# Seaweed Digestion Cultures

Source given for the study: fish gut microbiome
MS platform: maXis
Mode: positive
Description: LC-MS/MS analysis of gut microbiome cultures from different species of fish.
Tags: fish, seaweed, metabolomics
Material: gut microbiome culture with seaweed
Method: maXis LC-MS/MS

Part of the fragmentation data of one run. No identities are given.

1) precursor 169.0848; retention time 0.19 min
mz,intensity
78.9948,4
82.0143,10
83.0104,5
84.9604,100
85.9632,5
86.9919,29
87.9940,5
88.9549,5
88.9926,5
96.9880,5
100.0243,13
101.0201,5
102.9702,5
105.0023,22
110.0077,18
118.0326,6
119.0297,5
123.0116,5
128.0190,22
129.0214,4
145.0334,5
146.0289,6

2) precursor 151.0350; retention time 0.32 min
mz,intensity
80.0493,7
82.0146,34
86.9935,100
87.9934,29
96.9870,30
97.9885,10
100.0260,20
105.0037,67
110.0087,46
110.0336,28
111.0121,20
123.0127,15
125.9899,6
128.0195,21
129.0194,16
134.0351,7
135.0294,13

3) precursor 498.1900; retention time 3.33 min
mz,intensity
124.0782,2
166.0875,3
180.1024,8
218.1175,100
219.1215,19
220.1301,3
293.1503,2
343.2017,13
344.2014,3

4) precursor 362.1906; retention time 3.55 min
mz,intensity
80.9488,50
166.0890,32
206.1165,63
251.0785,23
359.6826,28
362.1897,100

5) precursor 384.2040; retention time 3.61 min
mz,intensity
80.9477,26
164.0703,52
188.0166,17
359.6793,23
384.2018,100

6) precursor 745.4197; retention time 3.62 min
mz,intensity
80.9486,8
360.8678,4
745.4207,100

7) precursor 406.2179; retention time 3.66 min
mz,intensity
80.9498,9
89.0576,7
403.2108,8
403.7071,11
406.2140,100

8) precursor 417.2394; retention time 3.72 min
mz,intensity
114.0556,6
133.0860,5
146.0954,7
160.1115,5
166.0860,17
167.0898,5
177.1083,6
180.1006,16
181.1047,6
194.1168,8
206.1170,44
207.1174,6
219.1249,8
220.1328,68
221.1368,6
232.1325,22
233.1290,7
249.1571,12
258.1204,4
276.1225,15
293.1489,100
294.1522,20

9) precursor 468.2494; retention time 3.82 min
mz,intensity
271.1448,5
283.1425,2
285.1606,15
286.1620,4
343.1671,15
344.1723,100
345.1772,22
346.1783,4
468.2481,8

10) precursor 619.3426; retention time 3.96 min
mz,intensity
269.9370,6
289.9419,5
291.9369,5
311.9448,4
329.9620,4
331.9529,9
351.9615,7
353.9572,4
371.9721,4
393.9720,18
413.9765,18
415.9740,10
455.9885,18
457.9900,4
475.9919,20
477.9885,40
540.0059,100
541.0076,9
558.0168,30
559.0231,4
602.0241,4
619.3408,10

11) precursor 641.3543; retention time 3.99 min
mz,intensity
80.9492,7
133.0847,3
177.1123,3
273.1258,3
345.1505,4
569.3119,5
625.3359,3
638.8330,3
641.3549,100

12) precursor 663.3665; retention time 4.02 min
mz,intensity
89.0602,4
133.0884,5
144.0774,4
177.1112,4
613.3517,4
660.3574,4
660.8621,4
663.3665,100
